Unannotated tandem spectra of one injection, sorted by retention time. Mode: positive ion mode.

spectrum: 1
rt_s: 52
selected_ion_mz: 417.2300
mass: [84.0461, 84.0792, 86.0967, 91.0536, 101.0700, 119.0492, 128.0816, 129.0666, 129.1018, 130.1058, 136.0747, 137.0779, 146.0908, 147.0444, 169.1329, 170.1351, 181.0961, 189.1215, 197.1281, 202.0856, 211.1205, 239.1156, 239.1487, 240.0999, 240.1365, 241.1390, 254.1466, 257.1244, 275.1010, 286.1766, 287.1765, 292.1288, 351.1679, 367.2096, 382.2144, 414.2727]
height: [4, 5, 2, 6, 3, 9, 3, 6, 28, 2, 100, 9, 4, 9, 19, 2, 12, 4, 8, 3, 2, 3, 10, 3, 10, 3, 3, 2, 2, 11, 2, 5, 4, 2, 2, 3]

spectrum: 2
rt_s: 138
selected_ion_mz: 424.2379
mass: [70.0651, 72.0803, 84.0427, 84.0797, 91.0532, 101.0715, 104.0705, 119.0485, 120.0810, 127.0864, 128.0797, 129.0644, 129.1014, 130.1040, 136.0747, 137.0790, 139.0856, 146.0924, 147.0430, 169.1336, 181.0971, 182.0981, 183.1497, 197.1273, 202.0864, 203.1386, 211.1180, 226.1558, 239.1158, 239.1497, 240.0960, 240.1348, 257.1249, 292.1304, 300.1894, 367.2106]
height: [3, 2, 2, 3, 5, 2, 2, 11, 5, 2, 3, 4, 29, 3, 100, 9, 2, 5, 7, 18, 11, 2, 2, 9, 4, 6, 3, 3, 2, 7, 3, 10, 3, 3, 5, 3]

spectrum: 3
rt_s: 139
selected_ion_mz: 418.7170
mass: [70.0653, 72.0800, 91.0536, 116.0705, 119.0482, 129.1017, 136.0749, 137.0786, 144.0741, 147.0439, 158.0906, 159.1126, 169.0964, 171.1135, 175.0870, 175.1184, 178.0862, 187.1068, 194.0921, 195.0788, 199.1064, 214.1188, 216.1328, 223.1073, 227.1087, 233.0907, 244.1676, 251.1013, 254.1138, 259.1411, 276.1660, 356.1919, 357.1959, 373.2194, 374.2193, 394.1714]
height: [3, 2, 7, 3, 9, 5, 100, 8, 3, 2, 5, 13, 4, 5, 2, 14, 7, 4, 2, 3, 4, 3, 2, 14, 3, 4, 2, 6, 3, 7, 2, 16, 3, 17, 3, 2]

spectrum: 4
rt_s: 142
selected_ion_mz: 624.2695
mass: [70.0647, 136.0751, 137.0788, 157.0965, 159.0760, 177.0867, 185.0915, 186.0949, 187.0709, 256.1282, 261.1225, 274.1395, 275.1425, 350.1342, 393.9695, 437.2026, 455.9861, 475.9926, 477.9907, 540.0063, 558.0165, 622.0279]
height: [4, 62, 5, 13, 7, 16, 26, 2, 7, 5, 2, 99, 13, 4, 2, 7, 2, 2, 4, 11, 4, 100]

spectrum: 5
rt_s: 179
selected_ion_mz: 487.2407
mass: [70.0649, 84.0435, 84.0803, 86.0960, 91.0538, 101.0703, 110.0695, 115.0857, 119.0483, 120.0799, 129.1013, 136.0747, 137.0774, 147.0426, 165.0536, 181.0961, 182.0808, 198.1225, 202.0856, 226.1171, 239.1498, 240.1333, 245.1279, 247.1064, 258.1585, 275.1020, 292.1280, 293.1136, 304.1642, 369.1913, 387.2013, 390.1649, 391.1674, 404.2282, 407.1907, 408.1926]
height: [4, 3, 4, 3, 4, 4, 3, 4, 9, 6, 24, 100, 9, 9, 5, 14, 6, 4, 3, 10, 8, 7, 3, 3, 3, 3, 14, 6, 3, 3, 4, 11, 3, 6, 11, 3]

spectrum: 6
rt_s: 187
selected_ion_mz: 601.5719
mass: [70.0648, 72.0800, 84.0796, 86.0946, 104.0511, 110.0699, 120.0800, 129.1011, 130.1038, 136.0752, 157.0961, 165.0537, 175.0889, 182.0789, 198.1229, 216.1331, 217.1326, 226.1544, 227.1563, 231.1223, 240.1336, 244.0925, 256.1663, 266.1594, 273.0670, 297.1924, 310.1746, 312.1304, 315.2000, 358.1339, 407.2278, 408.2315, 427.7580, 471.2834, 554.3035, 601.5754]
height: [4, 3, 8, 5, 3, 6, 4, 100, 6, 10, 9, 3, 3, 4, 3, 17, 5, 35, 6, 5, 3, 4, 3, 6, 3, 4, 9, 14, 5, 3, 16, 4, 3, 4, 3, 4]

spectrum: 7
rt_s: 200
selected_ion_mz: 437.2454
mass: [86.0971, 91.0548, 119.0499, 136.0767, 137.0800, 146.1188, 147.0447, 164.0728, 181.0989, 182.1021, 197.1304, 202.0886, 256.1683, 257.1534, 258.0787, 275.1057, 292.1329]
height: [3, 2, 5, 100, 8, 8, 6, 2, 25, 3, 9, 5, 16, 7, 4, 3, 4]

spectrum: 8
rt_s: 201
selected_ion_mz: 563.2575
mass: [70.0668, 84.0456, 84.0814, 86.0972, 102.0578, 110.0721, 120.0814, 121.0842, 129.1031, 130.1056, 136.0765, 137.0807, 148.0623, 159.0917, 182.0819, 183.1505, 184.1525, 185.1663, 197.1303, 201.1267, 203.1413, 207.1148, 208.1150, 211.1470, 212.1504, 213.1618, 226.1221, 235.1103, 235.1461, 245.0818, 263.1452, 283.1479, 300.1961, 301.1981, 329.1531, 563.2638]
height: [12, 7, 15, 25, 7, 19, 74, 7, 78, 7, 100, 10, 6, 13, 16, 86, 7, 10, 8, 9, 29, 45, 7, 52, 10, 6, 8, 19, 20, 5, 7, 7, 86, 13, 16, 10]

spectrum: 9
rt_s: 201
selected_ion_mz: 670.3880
mass: [70.0667, 84.0460, 101.0737, 105.0685, 115.0895, 129.1052, 169.1379, 183.1536, 198.1297, 200.1083, 201.0926, 216.1037, 216.1404, 218.1193, 226.1251, 233.1351, 303.1375, 354.2237, 370.7296, 371.2315, 425.2642, 431.2390, 480.2346, 497.2611, 512.2974, 524.3334, 530.3084, 531.3094, 600.3096, 621.3892, 627.3642, 628.3043, 632.3929, 632.8936, 643.3956, 644.3978]
height: [42, 26, 40, 26, 20, 86, 26, 26, 37, 95, 100, 77, 59, 47, 89, 19, 27, 67, 46, 19, 44, 20, 25, 22, 22, 35, 65, 19, 19, 19, 25, 20, 38, 30, 74, 27]

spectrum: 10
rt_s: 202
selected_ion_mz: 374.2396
mass: [70.0671, 72.0826, 84.0465, 84.0834, 86.0984, 87.1028, 102.0577, 104.0550, 110.0726, 120.0833, 124.1142, 129.1062, 130.0565, 136.0793, 141.0688, 146.1213, 147.1241, 156.1062, 169.1382, 172.1182, 183.1520, 197.1335, 198.1363, 201.1289, 202.1306, 215.1447, 217.1419, 225.1290, 226.1337, 229.1255, 257.1570, 258.1606, 261.1349, 263.1496, 275.1644]
height: [2, 27, 14, 6, 47, 4, 32, 7, 7, 13, 3, 7, 3, 3, 4, 100, 9, 5, 14, 7, 2, 86, 10, 69, 8, 5, 11, 13, 3, 24, 53, 8, 3, 4, 4]

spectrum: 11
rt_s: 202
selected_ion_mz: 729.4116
mass: [70.0658, 86.0987, 101.0731, 110.0727, 120.0838, 129.1053, 131.1213, 136.0774, 159.0964, 183.1532, 185.1710, 200.1096, 200.1459, 211.1508, 214.1590, 217.0886, 225.1313, 226.1284, 234.1160, 240.1047, 242.1556, 257.1339, 282.1890, 345.1847, 357.1651, 362.2149, 370.2190, 410.2881, 433.2531, 441.2590, 524.3315, 626.3675, 643.3943, 644.3981, 720.9014, 729.4116]
height: [13, 48, 14, 13, 23, 83, 62, 16, 31, 18, 16, 20, 22, 34, 14, 18, 24, 18, 29, 14, 100, 17, 41, 26, 14, 42, 26, 35, 22, 18, 16, 16, 77, 20, 14, 28]

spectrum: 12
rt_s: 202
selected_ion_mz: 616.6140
mass: [70.0674, 84.0466, 84.0823, 86.0986, 101.0738, 120.0841, 129.1053, 136.0794, 155.0854, 169.1383, 183.1539, 197.1339, 198.1296, 200.1084, 201.0926, 213.1652, 216.1389, 217.1434, 218.1203, 226.1255, 233.1345, 240.1404, 256.1727, 297.2027, 315.2120, 354.2244, 356.2056, 369.2575, 425.2640, 428.2994, 429.3006, 497.2611, 524.3333, 525.3440, 540.0182, 574.3774]
height: [14, 18, 17, 16, 19, 23, 100, 14, 12, 20, 22, 14, 24, 37, 35, 11, 48, 13, 12, 32, 11, 13, 16, 21, 34, 24, 11, 14, 22, 24, 12, 12, 20, 20, 20, 13]

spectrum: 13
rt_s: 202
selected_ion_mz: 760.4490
mass: [115.0899, 129.1048, 198.1294, 200.1443, 212.0981, 226.1250, 227.1262, 228.1399, 229.1255, 246.1519, 311.2170, 340.1707, 341.1564, 355.2820, 356.2020, 357.1870, 374.2134, 385.1831, 397.2570, 411.1988, 424.3052, 426.2458, 452.2995, 453.2590, 453.3005, 454.2428, 455.2461, 469.3261, 471.2696, 472.2732, 473.2773, 482.2383, 553.3156, 566.3820, 581.3094, 582.3121]
height: [6, 6, 12, 4, 4, 47, 6, 4, 7, 11, 5, 24, 23, 4, 6, 5, 7, 4, 5, 5, 5, 5, 12, 4, 4, 27, 7, 9, 100, 27, 4, 15, 7, 4, 24, 7]

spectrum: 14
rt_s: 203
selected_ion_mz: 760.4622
mass: [86.1003, 115.0911, 129.1074, 198.1322, 200.1483, 212.1036, 226.1290, 227.1320, 229.1285, 243.1195, 246.1561, 311.2223, 340.1774, 341.1619, 342.1664, 355.2860, 356.2082, 357.1975, 358.1892, 374.2201, 385.1901, 411.2052, 424.3110, 452.3076, 454.2505, 455.2531, 469.3326, 471.2777, 472.2811, 482.2475, 483.2494, 553.3224, 566.3933, 581.3191, 582.3234, 760.4581]
height: [5, 8, 11, 17, 4, 6, 54, 6, 7, 5, 12, 7, 25, 28, 5, 4, 7, 6, 4, 9, 4, 8, 5, 13, 30, 7, 8, 100, 26, 19, 4, 10, 5, 26, 8, 5]

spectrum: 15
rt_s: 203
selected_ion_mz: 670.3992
mass: [70.0678, 84.0482, 84.0844, 86.1001, 101.0749, 115.0907, 120.0848, 129.1075, 136.0799, 155.0882, 169.1419, 183.1587, 185.1727, 197.1346, 198.1331, 200.1122, 201.0964, 216.1076, 216.1423, 218.1235, 226.1280, 233.1392, 235.1199, 240.1454, 303.1426, 354.2267, 370.7359, 425.2703, 512.3040, 524.3456, 530.3169, 627.3749, 628.3181, 632.4053, 632.9022, 643.4062]
height: [20, 18, 15, 41, 23, 12, 34, 100, 23, 13, 17, 19, 13, 18, 17, 46, 56, 38, 29, 27, 40, 12, 12, 15, 22, 32, 21, 22, 16, 18, 39, 12, 15, 22, 14, 34]

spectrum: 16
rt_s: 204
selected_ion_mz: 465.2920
mass: [70.0672, 84.0848, 86.0997, 110.0751, 119.0558, 120.0856, 129.1075, 130.0686, 132.1064, 136.0816, 137.0851, 143.1228, 159.0992, 166.0925, 171.1193, 172.1232, 193.1054, 194.1095, 217.1479, 221.1039, 223.1172, 233.1397, 235.1304, 295.1775, 322.2036, 352.2030]
height: [3, 4, 9, 12, 3, 17, 11, 3, 4, 100, 8, 3, 3, 4, 4, 3, 20, 2, 4, 5, 2, 5, 2, 6, 3, 2]

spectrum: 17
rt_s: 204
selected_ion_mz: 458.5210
mass: [70.0674, 84.0844, 86.1001, 101.0759, 102.0595, 103.0586, 110.0755, 120.0859, 121.0888, 122.0758, 127.0928, 129.1075, 136.0811, 155.0889, 166.0929, 167.0991, 178.0684, 183.1563, 189.0949, 195.0946, 195.1225, 201.1334, 233.1766, 239.1615, 240.1458, 252.1210, 258.1578, 274.1846, 280.1180, 294.1963, 308.1876, 320.1501, 351.1807, 365.2129, 405.2379, 434.2728]
height: [4, 12, 15, 3, 5, 7, 25, 100, 9, 3, 3, 42, 4, 9, 6, 10, 4, 6, 7, 16, 3, 3, 11, 5, 16, 5, 3, 5, 4, 5, 7, 3, 3, 5, 3, 4]

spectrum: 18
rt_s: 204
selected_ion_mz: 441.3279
mass: [70.0682, 72.0840, 84.0851, 86.1000, 110.0757, 112.0921, 115.0910, 120.0852, 121.0914, 129.0718, 129.1082, 130.0746, 132.0895, 136.0793, 137.0816, 141.1082, 143.1232, 157.1157, 159.0965, 166.0917, 169.1078, 169.1421, 171.1132, 173.1355, 183.1558, 187.1499, 195.0957, 197.1353, 201.0791, 211.1560, 215.1507, 226.1245, 253.1722, 268.1446, 274.1333, 365.2222]
height: [21, 8, 28, 55, 19, 10, 13, 74, 8, 8, 100, 12, 10, 21, 9, 14, 32, 8, 24, 10, 10, 12, 8, 19, 34, 14, 8, 9, 14, 28, 13, 12, 9, 12, 8, 10]

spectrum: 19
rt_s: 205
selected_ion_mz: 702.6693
mass: [70.0681, 84.0477, 86.1000, 101.0744, 115.0908, 129.1074, 130.0551, 147.0823, 169.1408, 173.1359, 183.1573, 198.1331, 201.1324, 211.1536, 216.1075, 216.1439, 226.1286, 233.1386, 303.1439, 337.2025, 354.2296, 356.2095, 357.2271, 425.2708, 470.7967, 480.2421, 497.2684, 503.2687, 524.3418, 530.3180, 621.4006, 631.3686, 643.4043]
height: [12, 10, 12, 8, 8, 25, 82, 100, 13, 68, 15, 14, 31, 8, 14, 13, 40, 9, 8, 9, 32, 10, 11, 25, 12, 9, 9, 12, 19, 8, 8, 9, 8]

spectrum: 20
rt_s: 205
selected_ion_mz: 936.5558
mass: [129.1069, 147.0825, 173.1352, 183.1573, 201.1323, 216.1067, 216.1450, 226.1288, 288.1684, 337.2012, 354.2292, 355.2321, 357.2297, 425.2690, 470.7952, 503.2655, 524.3430, 525.3434, 621.3995, 622.8337, 623.3340, 723.9608, 730.4414, 732.4633, 732.9652, 733.4655, 767.9998, 782.0007, 782.5006, 783.0024, 783.5048, 843.5286, 844.5320, 884.5063, 885.0051, 936.5552]
height: [9, 7, 17, 4, 14, 6, 4, 19, 4, 4, 24, 5, 8, 12, 4, 4, 15, 5, 4, 4, 4, 5, 11, 26, 20, 9, 4, 33, 28, 11, 6, 14, 7, 7, 6, 100]

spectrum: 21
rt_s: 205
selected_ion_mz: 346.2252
mass: [70.0680, 84.0842, 86.1001, 103.0588, 110.0755, 111.0795, 120.0855, 121.0690, 129.1072, 130.1108, 136.0819, 139.0928, 141.1073, 157.1409, 166.0683, 166.0921, 176.1267, 178.1385, 180.1099, 183.1208, 207.0980, 209.1023, 212.0982, 223.1606, 225.1783, 226.1273, 234.1324, 235.0926, 244.1392, 251.1579, 252.1189, 253.1036, 253.1763, 270.1319, 270.1973, 339.2162]
height: [6, 22, 65, 7, 100, 6, 70, 5, 65, 9, 6, 6, 6, 20, 7, 6, 16, 6, 30, 6, 11, 15, 5, 8, 10, 10, 9, 5, 10, 14, 12, 9, 10, 6, 6, 7]

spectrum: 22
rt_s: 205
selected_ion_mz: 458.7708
mass: [70.0685, 84.0477, 84.0836, 86.0994, 101.0748, 102.0581, 103.0582, 110.0755, 115.0917, 120.0850, 121.0897, 122.0758, 129.1069, 130.1089, 136.0813, 155.0884, 159.0994, 166.0938, 167.0991, 169.1395, 183.1575, 195.0944, 201.1299, 207.0945, 222.1366, 229.1276, 233.1748, 234.1784, 239.1605, 240.1442, 252.1209, 294.1940, 308.1811, 309.1885, 365.2099, 399.2321]
height: [9, 9, 17, 30, 5, 7, 9, 44, 4, 100, 6, 8, 61, 5, 20, 8, 5, 5, 9, 9, 7, 22, 18, 5, 4, 5, 6, 5, 5, 13, 9, 5, 6, 5, 5, 5]

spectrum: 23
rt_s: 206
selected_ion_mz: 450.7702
mass: [84.0477, 84.0845, 86.0998, 110.0760, 120.0855, 127.0912, 129.0713, 129.1070, 136.0810, 138.0693, 141.1056, 143.1278, 155.0869, 159.0992, 166.0572, 166.0932, 167.0978, 178.1396, 183.0838, 183.1553, 185.1727, 197.1391, 200.1102, 201.1330, 211.1263, 222.0984, 223.1643, 228.1821, 239.1241, 251.1617, 288.2141, 304.1812, 334.2011, 352.2119, 417.2396, 435.2546]
height: [10, 25, 37, 100, 73, 9, 10, 66, 28, 15, 8, 9, 11, 22, 18, 26, 18, 9, 23, 9, 9, 13, 24, 13, 23, 11, 28, 9, 39, 18, 8, 9, 16, 27, 8, 12]

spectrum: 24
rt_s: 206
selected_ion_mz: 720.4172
mass: [70.0671, 84.0467, 86.0982, 101.0734, 129.1051, 169.1382, 173.1330, 183.1544, 198.1298, 200.1081, 201.0926, 201.1284, 216.1042, 216.1397, 218.1195, 226.1248, 233.1350, 288.1629, 337.1958, 350.1807, 354.2237, 356.2025, 425.2635, 470.7902, 471.2906, 503.2593, 524.3331, 631.3588, 643.3943, 706.3824, 706.8816]
height: [20, 19, 14, 32, 33, 17, 100, 19, 18, 79, 83, 44, 20, 16, 48, 60, 13, 13, 14, 15, 53, 13, 32, 21, 13, 15, 32, 15, 16, 20, 18]

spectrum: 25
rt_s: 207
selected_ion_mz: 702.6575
mass: [70.0666, 84.0459, 86.0983, 101.0739, 115.0887, 120.0836, 129.1049, 130.0530, 147.0802, 169.1382, 173.1332, 174.1357, 183.1539, 197.1349, 198.1289, 201.1279, 216.1040, 216.1393, 217.1405, 226.1250, 233.1342, 240.1404, 288.1651, 326.1823, 337.1963, 354.2231, 356.2036, 357.2202, 378.2097, 425.2649, 470.7912, 480.2314, 503.2593, 524.3331, 631.3622, 643.3929]
height: [16, 9, 17, 9, 9, 9, 38, 78, 100, 20, 70, 11, 15, 15, 15, 33, 13, 14, 9, 37, 11, 11, 8, 9, 11, 27, 9, 10, 16, 24, 12, 9, 12, 19, 10, 9]

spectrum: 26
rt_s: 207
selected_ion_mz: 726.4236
mass: [70.0672, 86.0983, 115.0896, 120.0822, 129.1049, 130.0529, 147.0800, 169.1376, 173.1320, 183.1532, 185.1699, 186.1725, 197.1336, 198.1319, 211.1499, 213.1654, 226.1248, 233.1341, 239.1549, 240.1406, 297.1991, 310.2198, 354.2237, 356.2021, 357.2240, 407.2508, 425.2634, 426.2649, 492.7658, 496.3375, 524.3336, 525.3347, 621.3877, 655.3685, 655.7018, 720.4608]
height: [11, 18, 12, 11, 30, 40, 71, 87, 28, 21, 100, 15, 52, 17, 14, 40, 60, 15, 10, 11, 11, 17, 55, 19, 17, 13, 52, 17, 10, 14, 53, 12, 21, 11, 12, 18]

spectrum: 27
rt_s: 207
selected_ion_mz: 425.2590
mass: [70.0677, 84.0474, 84.0818, 86.0997, 102.0571, 110.0739, 112.0876, 115.0894, 120.0839, 129.1039, 136.0786, 141.1087, 146.1206, 158.0988, 159.0939, 166.0895, 169.1370, 173.1335, 183.1567, 185.1067, 197.1054, 211.1522, 221.1072, 227.1098, 235.1200, 253.1731, 254.1743, 267.1164, 270.1999, 276.1150, 341.2725, 355.2203, 368.2914, 369.2738, 375.1725, 412.3145]
height: [14, 8, 15, 36, 12, 76, 10, 9, 100, 42, 33, 7, 8, 8, 14, 15, 23, 13, 9, 8, 7, 15, 9, 15, 11, 86, 12, 8, 26, 7, 9, 7, 7, 13, 11, 20]

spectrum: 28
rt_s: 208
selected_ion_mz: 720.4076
mass: [70.0659, 84.0452, 86.0971, 101.0720, 129.1033, 169.1357, 173.1306, 183.1512, 198.1270, 200.1059, 201.0901, 201.1253, 216.1008, 216.1368, 218.1166, 226.1215, 233.1311, 337.1921, 354.2184, 356.1989, 425.2574, 470.7836, 471.2856, 480.2266, 497.2542, 503.2534, 524.3259, 621.3793, 628.2948, 631.3502, 643.3851, 706.3699, 706.8726]
height: [20, 22, 14, 32, 36, 16, 100, 16, 19, 79, 80, 45, 24, 18, 42, 58, 12, 13, 50, 13, 37, 19, 12, 14, 12, 13, 28, 12, 12, 14, 14, 17, 13]

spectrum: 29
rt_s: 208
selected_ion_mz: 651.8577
mass: [86.0972, 102.0560, 129.1032, 140.0716, 144.1044, 158.0832, 161.1304, 183.1140, 185.0942, 187.1460, 195.0786, 200.1421, 201.1256, 203.1048, 213.0899, 215.1401, 216.1006, 228.1370, 231.1003, 274.2167, 285.1597, 288.1243, 308.1644, 311.1765, 326.1761, 329.1865, 388.2610, 402.1678, 428.2577, 445.2826, 446.2873, 471.7583, 541.2699, 558.3674, 634.3419, 648.3756]
height: [56, 13, 29, 33, 21, 29, 32, 15, 43, 43, 27, 14, 14, 67, 100, 16, 26, 33, 56, 36, 25, 18, 18, 13, 43, 13, 25, 16, 13, 51, 13, 15, 16, 43, 14, 15]

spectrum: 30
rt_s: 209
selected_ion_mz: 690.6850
mass: [110.0712, 120.0814, 129.1035, 195.1151, 212.1417, 217.0841, 226.1202, 234.1116, 235.1212, 269.1103, 278.1541, 296.1629, 314.1415, 323.1761, 331.1667, 332.1698, 363.1826, 367.2388, 380.1779, 380.6778, 395.2351, 397.1708, 428.2197, 429.2213, 485.2468, 526.2783, 533.7722, 534.2783, 573.3205, 623.8204, 632.8227, 633.3240, 673.3533, 673.8557, 682.3615, 682.8574]
height: [12, 34, 20, 20, 10, 10, 21, 12, 11, 23, 19, 18, 10, 22, 42, 11, 17, 14, 27, 11, 16, 24, 100, 28, 29, 13, 13, 10, 11, 15, 11, 11, 14, 12, 21, 17]

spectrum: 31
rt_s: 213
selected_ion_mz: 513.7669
mass: [70.0639, 72.0793, 86.0953, 110.0690, 120.0789, 127.0833, 129.1005, 136.0729, 137.0758, 155.0788, 156.0742, 157.0779, 183.1468, 217.1301, 218.1339, 221.1230, 224.1369, 235.1410, 236.1447, 240.1682, 245.1248, 246.1280, 252.1306, 261.1439, 263.1366, 269.1570, 337.2191, 338.2209, 365.2126, 366.2100, 367.2130, 382.7038, 383.2177, 423.2285, 424.2311, 484.2841]
height: [10, 4, 5, 16, 15, 6, 8, 100, 11, 34, 64, 6, 17, 46, 7, 9, 3, 26, 5, 8, 14, 3, 14, 4, 6, 5, 31, 7, 18, 18, 5, 3, 3, 22, 5, 3]

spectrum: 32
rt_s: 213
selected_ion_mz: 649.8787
mass: [72.0786, 86.0949, 120.0786, 128.1044, 129.1002, 130.0836, 132.0745, 136.0728, 147.1094, 169.0952, 173.1254, 174.1283, 183.1097, 183.1462, 201.1199, 211.1417, 214.1159, 243.1056, 260.1932, 282.1774, 295.0966, 312.1280, 315.1606, 330.1371, 342.1754, 357.2455, 358.2487, 414.2286, 425.2082, 426.1978, 443.2164, 444.2753, 445.2792, 500.2891, 557.3605, 649.8746]
height: [16, 15, 14, 13, 30, 7, 8, 14, 26, 8, 100, 10, 39, 12, 81, 10, 10, 23, 18, 26, 8, 12, 10, 11, 9, 78, 11, 8, 8, 7, 8, 61, 17, 8, 17, 11]

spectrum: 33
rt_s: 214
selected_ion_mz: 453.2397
mass: [84.0427, 84.0804, 86.0944, 87.0532, 88.0367, 102.0519, 110.0686, 112.0842, 120.0787, 129.1002, 130.0627, 136.0737, 157.0574, 157.0962, 159.0899, 171.0729, 175.1177, 176.1092, 181.0584, 183.1448, 185.1007, 188.0670, 199.0718, 199.1786, 200.1355, 205.0944, 221.1250, 228.1319, 244.0851, 253.1586, 263.1350, 288.1983, 305.1588, 322.1826, 383.2733, 435.2651]
height: [30, 25, 40, 17, 17, 18, 51, 15, 90, 100, 21, 19, 22, 14, 45, 14, 19, 15, 17, 17, 16, 25, 16, 21, 33, 13, 32, 14, 19, 13, 14, 22, 19, 40, 13, 33]

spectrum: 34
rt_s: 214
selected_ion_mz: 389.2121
mass: [84.0432, 86.0947, 102.0523, 110.0690, 120.0772, 129.0634, 129.0986, 130.0625, 131.0652, 131.1146, 132.0779, 133.0816, 142.0626, 144.0769, 146.1144, 158.0935, 159.0886, 160.0917, 168.0776, 170.0565, 170.1150, 171.0595, 171.0895, 183.1121, 185.1027, 187.0836, 197.1243, 199.1762, 213.0982, 215.1361, 230.1260, 241.0930, 256.1607, 258.1193]
height: [3, 31, 5, 5, 10, 4, 6, 33, 3, 3, 27, 3, 6, 4, 6, 23, 100, 9, 3, 42, 2, 4, 3, 3, 6, 5, 10, 6, 9, 13, 6, 4, 3, 3]

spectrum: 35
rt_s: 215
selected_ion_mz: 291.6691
mass: [70.0636, 86.0942, 103.0520, 107.0468, 112.0846, 115.0837, 120.0784, 121.0816, 138.0617, 140.0775, 143.0791, 149.0204, 153.0157, 157.1053, 166.0835, 172.1078, 175.1143, 183.1460, 185.1001, 194.1156, 211.1410, 215.0668, 217.1295, 236.1345, 253.1618, 254.1644, 259.1508, 270.1867]
height: [6, 5, 12, 3, 12, 4, 100, 10, 3, 3, 4, 5, 5, 3, 3, 3, 2, 2, 13, 8, 8, 5, 4, 4, 46, 6, 8, 6]

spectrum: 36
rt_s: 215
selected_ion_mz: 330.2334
mass: [84.0436, 84.0791, 86.0948, 87.0981, 110.0689, 120.0793, 129.0976, 130.0606, 146.1145, 147.1164, 156.0706, 157.1305, 158.1339, 159.0887, 176.1156, 181.0546, 183.1113, 185.1266, 201.1237, 216.0924, 217.1523, 222.0966, 234.0990, 253.1611, 269.1567, 285.1163]
height: [2, 5, 80, 6, 8, 3, 5, 6, 100, 4, 3, 52, 5, 5, 2, 2, 4, 6, 2, 2, 13, 2, 3, 4, 2, 2]

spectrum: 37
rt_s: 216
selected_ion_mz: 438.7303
mass: [70.0641, 84.0790, 86.0950, 104.0505, 118.0632, 120.0790, 129.0996, 130.0620, 132.0787, 136.0732, 144.0778, 146.0573, 147.0616, 159.0892, 167.1157, 170.0580, 181.1314, 183.1461, 185.0906, 185.1263, 186.1208, 188.0678, 189.0714, 205.0952, 211.1415, 212.1373, 215.1180, 230.1481, 233.0922, 251.1467, 269.1577, 287.1663, 313.1835, 331.1936, 374.2351, 386.2340]
height: [6, 13, 6, 6, 4, 4, 11, 4, 5, 5, 9, 37, 4, 27, 4, 4, 10, 10, 4, 4, 4, 100, 11, 16, 4, 4, 3, 4, 3, 3, 3, 3, 3, 6, 6, 12]

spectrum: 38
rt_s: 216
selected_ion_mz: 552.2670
mass: [70.0645, 84.0426, 101.0690, 119.0467, 120.0785, 129.0999, 136.0732, 137.0767, 141.0639, 159.0739, 165.0523, 169.1309, 182.0780, 183.1461, 184.1488, 197.1250, 211.1413, 230.1104, 247.1034, 268.1618, 269.1212, 292.1264, 293.1099, 299.1351, 300.1391, 310.1361, 327.1295, 328.1333, 333.1055, 351.1983, 352.2005, 368.2258, 369.2081, 426.1973, 433.1649, 497.2650]
height: [3, 5, 6, 3, 3, 5, 100, 9, 5, 3, 12, 2, 16, 28, 3, 3, 12, 3, 9, 16, 4, 10, 14, 54, 11, 3, 28, 5, 3, 13, 3, 3, 6, 4, 3, 4]

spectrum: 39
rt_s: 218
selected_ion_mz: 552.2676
mass: [70.0639, 84.0428, 84.0793, 86.0950, 101.0694, 110.0690, 119.0473, 120.0782, 129.1004, 136.0734, 137.0770, 159.0773, 162.0221, 165.0522, 179.0447, 182.0792, 183.1459, 211.1415, 230.1105, 240.1308, 247.1055, 263.1365, 268.1617, 292.1235, 293.1105, 299.1349, 300.1391, 308.0866, 327.1283, 328.1343, 333.1028, 351.1954, 368.2234, 369.2104, 386.2385, 497.2655]
height: [5, 9, 7, 15, 5, 12, 4, 12, 37, 100, 9, 4, 4, 13, 5, 16, 26, 15, 4, 6, 8, 7, 10, 11, 10, 48, 9, 4, 24, 7, 4, 9, 5, 6, 4, 4]

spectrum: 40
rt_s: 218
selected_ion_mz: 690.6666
mass: [70.0646, 86.0951, 110.0697, 120.0778, 129.1000, 183.1473, 195.1119, 212.1364, 226.1156, 269.1027, 278.1464, 296.1580, 314.1341, 323.1675, 331.1569, 352.2161, 363.1740, 380.1656, 395.2248, 397.1597, 428.2092, 428.6957, 429.2134, 442.2247, 485.2317, 526.2629, 534.2623, 573.2953, 623.8024, 624.3022, 632.8063, 633.3103, 673.3327, 673.8328, 682.3423, 682.8430]
height: [17, 23, 22, 46, 42, 12, 26, 16, 29, 41, 31, 28, 16, 41, 42, 13, 19, 39, 24, 35, 100, 16, 31, 20, 34, 16, 12, 14, 17, 18, 15, 13, 29, 15, 24, 25]

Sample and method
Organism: Mus musculus
Mass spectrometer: impact
Study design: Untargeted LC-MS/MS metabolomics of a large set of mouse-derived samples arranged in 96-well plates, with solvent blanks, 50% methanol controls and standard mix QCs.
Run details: method: C18 RP-UHPLC, Bruker Maxis Impact, positive mode LC-MS/MS
